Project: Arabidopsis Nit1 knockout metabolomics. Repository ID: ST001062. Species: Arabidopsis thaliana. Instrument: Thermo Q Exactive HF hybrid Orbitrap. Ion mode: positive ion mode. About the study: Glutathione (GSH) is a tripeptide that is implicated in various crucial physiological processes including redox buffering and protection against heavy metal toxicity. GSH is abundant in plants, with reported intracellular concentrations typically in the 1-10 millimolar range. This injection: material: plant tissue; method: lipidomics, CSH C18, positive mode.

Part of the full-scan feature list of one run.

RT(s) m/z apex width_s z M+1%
27 137.0962 1.4e6 2 - -
27 169.1337 1.2e6 2 - -
27 504.2807 1.1e6 2 - -
27 561.3057 1.1e6 2 - -
27 302.1599 1.0e6 2 - -
27 233.1860 1.0e6 2 - -
27 226.1440 1.0e6 2 - -
27 610.2132 1.0e6 3 1 50
27 432.2595 9.9e5 2 - -
27 191.1431 9.8e5 2 - -
27 387.2017 9.4e5 2 - -
27 182.0813 8.8e5 2 - -
27 225.1485 8.5e5 2 - -
27 158.1177 8.3e5 2 - -
27 209.1538 8.2e5 2 - -
27 404.1915 8.0e5 2 - -
27 503.3217 7.7e5 2 - -
27 595.2503 7.2e5 2 - -
27 173.1174 7.2e5 2 - -
27 535.1812 7.0e5 2 - -
27 371.2066 7.0e5 2 - -
27 373.1159 6.8e5 2 - -
27 365.1709 6.8e5 2 - -
27 124.1123 6.6e5 2 - -
27 209.1175 6.5e5 2 - -
27 542.2366 6.4e5 2 - -
27 187.1442 6.3e5 2 - -
27 133.1012 6.2e5 2 - -
27 323.2586 6.2e5 2 - -
27 351.1553 6.2e5 2 - -
27 164.0707 6.2e5 2 - -
27 557.2734 6.1e5 2 - -
27 321.1447 5.6e5 2 - -
27 237.1121 5.4e5 2 - -
27 188.1646 5.4e5 2 - -
27 285.1101 5.3e5 2 - -
27 538.1328 5.3e5 2 - -
27 305.2476 5.3e5 2 - -
27 153.0911 5.2e5 2 - -
27 416.2642 4.8e5 2 - -
27 183.1017 4.7e5 3 - -
27 358.1495 4.6e5 2 - -
27 380.1921 4.6e5 3 - -
27 192.0656 4.6e5 2 - -
27 566.3096 4.5e5 2 - -
27 345.1317 4.4e5 2 - -
27 638.2445 4.4e5 2 - -
27 323.1242 4.2e5 2 - -
27 423.1416 4.1e5 2 - -
27 149.0962 4.0e5 2 - -
27 189.1275 4.0e5 2 - -
27 366.1757 3.8e5 2 - -
27 152.1282 3.8e5 2 - -
27 203.1390 3.8e5 2 - -
27 272.1495 3.7e5 3 - -
27 180.1020 3.6e5 2 - -
27 144.1748 3.6e5 2 - -
27 175.1331 3.5e5 2 - -
27 249.2175 3.5e5 2 - -
27 147.0554 3.5e5 2 - -
27 174.1490 3.4e5 2 - -
27 463.1924 3.4e5 2 - -
27 135.1169 3.2e5 3 - -
27 303.1342 3.2e5 3 - -
28 238.2015 2.5e6 2 1 5
28 133.0761 2.4e6 2 - -
28 164.0199 1.7e6 2 - -
28 235.1806 1.4e6 2 - -
28 186.1490 1.2e6 2 - -
28 374.0640 1.2e6 2 - -
28 409.1835 1.2e6 2 - -
28 363.2049 1.1e6 2 - -
28 336.1079 1.0e6 2 - -
28 215.1254 9.9e5 2 - -
28 543.3147 7.9e5 2 - -
28 194.1151 7.5e5 2 - -
28 229.1436 7.1e5 2 - -
28 438.2337 5.8e5 1 - -
28 240.0820 5.5e5 2 - -
28 813.2582 5.3e5 2 - -
28 167.1068 4.7e5 3 - -
28 284.1494 4.2e5 3 - -
28 242.1389 4.1e5 2 - -
28 325.2489 2.8e6 2 1 21
28 258.1338 1.5e6 2 - -
28 179.0349 1.0e6 2 - -
28 215.9916 7.8e5 2 - -
28 279.0633 6.2e5 2 - -
28 381.1659 5.3e5 2 - -
28 198.1490 5.0e5 3 - -
28 247.1840 4.9e5 1 - -
28 182.1905 4.6e5 2 - -
28 298.1652 4.1e5 4 - -
28 216.1597 4.1e5 3 - -
28 370.3065 4.1e5 1 - -
28 225.0894 3.7e5 2 - -
29 203.1215 2.3e6 2 - -
29 286.1652 1.3e6 2 - -
29 149.1174 8.2e5 2 - -
29 212.0921 5.0e5 2 - -
29 239.1280 2.6e6 2 1 11
29 159.0653 1.7e6 2 - -
29 242.1753 1.5e6 2 - -
29 284.1858 1.3e6 2 1 16
29 256.1545 1.3e6 3 - -
29 257.0424 9.4e5 2 - -
29 217.1071 9.1e5 2 - -
29 277.0839 8.9e5 2 - -
29 179.1068 7.1e5 2 - -
29 251.1856 6.3e5 2 - -
29 300.1809 4.0e5 4 - -
29 264.1445 3.9e5 2 - -
29 443.1683 3.7e5 2 - -
29 234.1337 3.5e5 2 - -
29 209.2015 2.8e6 2 - -
29 200.1647 2.1e6 3 1 15
29 152.0708 7.8e5 2 - -
29 180.0657 6.6e5 2 - -
29 144.9823 5.0e5 8 - -
29 270.1704 4.6e5 4 - -
29 352.1605 4.1e5 2 - -
29 253.1436 4.1e5 3 - -
29 268.1549 3.3e5 3 - -
29 298.2016 3.3e5 4 - -
30 216.1958 2.1e6 2 - -
30 212.1649 2.0e6 2 - -
30 168.1021 4.6e5 2 - -
30 327.1207 3.3e5 2 - -
30 306.1913 3.2e5 3 - -
30 163.1330 2.3e6 8 1 9
30 207.1593 2.1e6 2 - -
30 289.2488 1.7e6 2 1 15
30 181.1224 1.2e6 4 1 12
30 206.0671 9.4e5 1 - -
30 183.0783 7.5e5 2 - -
30 224.1859 6.5e5 1 - -
30 282.1471 4.4e5 2 - -
30 273.1852 4.0e5 2 - -
31 246.1703 7.6e5 2 - -
31 326.2328 6.8e5 2 1 20
31 154.1228 4.5e5 1 - -
31 211.1333 3.6e5 6 - -
31 227.1280 1.2e6 2 1 13
31 214.1797 8.9e5 2 1 11
31 237.1485 6.1e5 3 - -
31 195.1019 5.4e5 2 - -
31 255.9444 4.9e5 15 - -
31 298.1783 4.6e5 2 - -
31 430.2439 4.4e5 2 - -
31 216.1384 4.1e5 2 - -
31 312.2172 3.8e5 4 - -
32 230.2117 7.2e5 2 - -
32 243.2070 4.7e5 2 - -
32 228.1498 3.4e5 2 - -
32 225.1962 6.6e5 2 - -
33 665.4057 2.9e6 3 1 39
33 256.1699 9.5e5 2 - -
33 214.1020 9.5e5 28 - -
33 380.2645 7.9e5 2 - -
33 214.9174 5.9e5 12 - -
33 363.2381 5.5e5 2 - -
34 266.1520 3.4e6 4 1 13
34 193.1589 1.4e6 3 1 13
34 211.1696 1.3e6 3 1 12
34 292.2638 1.1e6 2 1 24
34 175.1484 6.2e5 3 1 20
34 257.1680 4.9e5 1 - -
34 250.1780 4.1e6 3 1 13
34 187.1265 1.8e6 2 - -
34 407.2585 4.3e5 3 - -
34 163.0755 3.8e5 2 - -
34 272.2336 3.3e5 3 - -
34 299.2008 5.1e5 7 2 42
34 263.1644 3.3e5 2 - -
35 201.0483 8.6e5 2 - -
35 321.2034 4.1e5 2 - -
35 256.0801 3.7e5 1 - -
35 244.1912 3.4e5 2 - -
35 291.1958 1.8e6 2 1 18
35 163.1330 1.3e6 6 - -
35 481.2779 4.8e5 2 - -
35 336.2534 4.2e5 2 - -
35 337.1989 3.6e5 2 - -
36 149.0235 2.5e6 11 - -
36 279.0937 1.9e6 2 1 21
36 181.1224 1.8e6 2 1 11
36 381.3115 7.8e5 3 1 27
36 272.2224 6.6e5 1 - -
36 307.2061 6.5e5 2 - -
36 254.2117 3.2e5 2 - -
36 364.2697 9.3e5 3 1 21
37 192.1385 4.9e5 3 - -
37 272.1858 3.5e5 2 - -
37 255.1593 3.2e5 2 - -
37 229.0686 3.6e5 2 - -
37 191.1644 3.4e5 2 - -
38 131.1293 8.4e5 6 - -
38 460.2698 7.5e5 2 - -
38 415.2119 6.4e5 2 - -
38 282.9052 3.9e5 24 - -
39 141.0006 2.6e6 15 - -
39 327.0083 2.2e6 2 1 11
39 331.0023 7.7e5 2 - -
39 158.1540 5.4e5 2 - -
39 372.0662 5.3e5 2 - -
39 374.0632 5.1e5 2 - -
39 368.2798 4.8e5 2 1 22
39 275.2008 4.0e6 2 1 17
39 257.1902 1.8e6 2 1 20
39 340.2485 1.2e6 2 1 19
40 1049.3261 1.6e6 3 2 64
40 1048.8249 6.9e5 2 - -
40 1049.0756 1.3e6 3 2 109
40 1052.5793 4.1e5 2 2 70
40 1052.8291 3.8e5 2 2 98
40 200.1435 3.8e5 2 - -
41 271.1444 1.2e6 2 - -
41 271.1696 7.1e5 2 1 27
41 453.1678 2.1e6 2 1 27
41 437.1938 2.0e6 2 1 24
41 301.2852 1.0e6 2 1 19
41 502.3168 9.7e5 2 1 33
41 281.1387 6.7e5 2 - -
41 459.2494 6.5e5 2 - -
41 484.3638 4.0e5 2 - -
41 483.2498 3.6e5 2 - -
42 172.1698 3.5e5 2 - -
42 256.2274 1.1e6 3 1 14
43 275.2009 5.2e5 2 - -
43 387.1937 4.9e5 2 - -
43 359.1832 3.5e5 3 - -
43 163.1330 1.4e6 7 - -
44 428.3850 1.1e6 2 - -
44 343.2271 1.1e6 3 1 29
44 363.2622 6.4e5 2 - -
44 420.2748 5.9e5 2 - -
44 1045.0776 5.0e5 2 2 139
44 1044.8266 4.7e5 2 2 153
44 316.2850 2.7e6 2 1 21
44 338.2672 2.1e6 2 1 16
44 361.3429 1.2e6 2 - -
44 298.2745 9.8e5 2 - -
45 214.2524 2.8e6 2 1 17
45 509.2727 1.3e6 1 - -
45 149.0599 7.6e5 2 - -
45 360.1809 5.8e5 1 - -
45 288.2535 5.1e5 2 - -
45 315.1229 4.1e5 1 - -
45 301.2165 1.1e6 2 - -
45 690.4351 1.0e6 2 1 39
45 372.2748 8.9e5 1 - -
45 277.1801 8.2e5 1 - -
45 303.2468 6.2e5 2 - -
45 230.2481 6.1e5 1 - -
45 283.2059 5.7e5 1 - -
45 348.3265 5.6e5 1 - -
45 295.1907 5.3e5 2 - -
45 358.2957 4.2e5 2 - -
45 688.4194 4.1e5 1 - -
45 313.2376 3.5e5 2 - -
46 293.2114 1.9e6 2 - -
46 181.1224 6.9e5 2 - -
46 213.1492 6.7e5 1 - -
46 292.2274 5.0e5 2 - -
46 478.3897 4.8e5 1 - -
46 276.1989 3.8e5 2 - -
47 149.0235 2.9e6 8 - -
47 125.9864 4.7e5 2 - -
49 331.2172 4.9e5 6 1 34
50 220.9347 5.8e5 57 - -
52 518.3249 1.1e6 6 - -
53 279.1019 6.9e5 3 1 20
53 221.1175 6.2e5 4 1 11
53 322.2381 4.7e5 4 1 25
53 277.1803 4.3e5 3 1 20
53 294.2068 4.3e5 3 - -
53 599.4104 2.2e6 5 1 42
53 373.2530 5.3e5 5 1 32
53 317.2623 4.2e5 6 1 22
53 370.2018 3.6e5 4 1 27
54 391.2636 5.9e5 4 1 28
54 244.2275 1.3e6 5 1 15
56 163.1330 1.3e6 7 - -
56 141.0006 2.9e6 11 1 7
57 316.2849 7.1e5 5 1 19
57 309.2216 4.2e5 4 1 24
58 327.2322 1.2e6 4 1 25
58 316.2276 5.0e5 4 1 25
59 304.3003 7.7e5 3 1 24
59 200.2011 1.3e6 4 1 14
59 294.2068 9.2e5 3 1 17
60 268.2638 2.4e6 4 1 19
61 308.2564 3.5e6 4 1 17
62 316.1548 3.2e6 3 1 21
62 344.1861 3.1e6 3 1 24
62 321.1102 2.4e6 3 1 19
62 299.1282 1.9e6 3 1 19
62 422.3746 8.2e5 4 1 31
62 337.0840 3.5e5 3 - -
63 267.1729 7.9e5 3 1 14
63 692.4506 4.1e5 4 1 34
63 367.2459 5.1e5 4 1 24
64 520.3405 3.0e6 3 1 24
64 537.3041 4.9e5 3 1 31
64 532.3485 3.3e5 3 1 28
64 141.0006 3.0e6 13 - -
65 383.2585 1.4e6 3 1 30
65 615.4052 4.6e5 17 1 44
65 327.2323 3.6e5 4 - -
65 478.2935 6.8e5 3 1 25
65 271.2271 6.5e5 5 1 16
66 146.0636 4.6e5 101 - -
66 125.9864 4.2e5 11 - -
66 567.2936 3.4e5 3 1 44
66 364.2697 3.2e5 3 1 22
66 599.4103 3.4e6 8 1 42
67 358.2016 3.8e6 3 1 22
67 335.1257 1.6e6 3 1 24
67 286.2380 5.7e5 3 1 15
67 351.0998 3.4e5 2 - -
68 318.3006 3.0e6 3 1 19
68 340.2827 5.8e5 4 1 17
68 163.1330 1.4e6 20 - -
68 537.3040 4.1e5 3 1 32
69 520.3404 2.4e6 3 1 33
69 268.1940 1.5e6 3 - -
69 184.0998 5.8e5 3 1 15
69 371.2496 3.2e5 2 1 25
69 797.4457 3.4e6 3 1 45
69 792.4903 2.5e6 3 1 44
69 613.4104 8.6e5 3 1 45
69 466.2932 7.9e5 3 1 23
69 820.5220 5.2e5 3 1 53
70 478.2933 3.6e5 3 1 30
72 399.2511 2.6e6 3 1 18
72 357.3005 5.0e5 6 1 20
72 397.2932 8.0e5 6 1 20
72 366.2643 3.4e5 4 1 40
72 317.1152 3.3e5 4 - -
73 301.1413 4.0e6 4 1 18
73 409.2742 3.0e6 3 1 30
73 205.0862 2.3e6 4 1 11
73 125.9864 4.2e5 31 - -
73 396.3323 4.1e5 3 1 24
73 352.3062 4.0e5 3 - -
74 247.2271 1.2e6 3 1 15
74 308.2798 4.2e5 3 1 21
74 295.2273 3.8e5 3 - -
74 696.4223 3.6e5 3 1 38
74 264.2536 6.0e5 2 - -
75 383.2584 5.4e5 4 1 28
75 418.3531 3.5e6 3 1 24
75 488.2753 2.2e6 3 1 23
75 815.4563 5.1e5 3 1 36
75 411.2514 4.3e5 4 1 30
75 417.3346 3.4e5 5 1 28
76 390.3219 1.9e6 4 1 22
76 355.2847 1.8e6 4 1 19
76 373.2953 1.5e6 4 1 22
76 510.2574 9.0e5 3 1 25
77 632.3930 4.1e5 4 1 23
77 471.3799 4.6e5 3 1 36
78 298.2745 5.1e5 6 1 20
78 836.6641 3.2e5 4 - -
78 372.3475 6.5e5 3 1 25
78 394.3297 5.1e5 3 1 26
79 1045.0772 4.1e6 4 2 94
79 1045.8288 2.6e6 4 1 7
79 1044.8266 1.4e6 5 - -
79 502.3168 1.1e6 3 1 36
79 530.3482 8.4e5 3 1 41
79 485.2901 5.3e5 3 1 29
79 690.4352 3.5e5 4 1 40
80 163.1330 1.3e6 10 - -
80 260.2376 6.4e5 2 1 19
80 1048.8316 1.2e6 4 2 64
80 1048.5810 1.0e6 4 2 86
80 663.3724 4.2e5 8 1 33
80 1048.3304 3.7e5 4 - -
81 327.1525 3.2e5 2 - -
82 272.2586 7.8e5 3 1 14
83 496.3404 2.6e6 3 1 26
84 409.2742 2.3e6 4 1 31
84 672.4245 1.9e6 5 1 39
84 522.3561 3.9e5 2 1 28
84 302.3057 3.4e5 4 1 20
85 395.2773 3.5e6 3 1 23
85 784.4770 2.1e6 3 1 43
85 418.3532 1.2e6 3 1 27
85 390.3219 1.2e6 3 1 21
85 355.2848 4.8e5 3 1 35
85 454.2935 6.2e5 3 1 27
85 373.2953 5.2e5 3 1 27
86 291.2323 4.8e5 3 1 22
88 332.3315 1.5e6 3 1 26
89 349.2529 9.2e5 3 - -
89 367.2636 3.7e6 3 1 28
89 305.2478 8.6e5 7 1 25
90 300.2899 6.8e5 3 1 19
91 172.1333 3.2e6 3 1 10
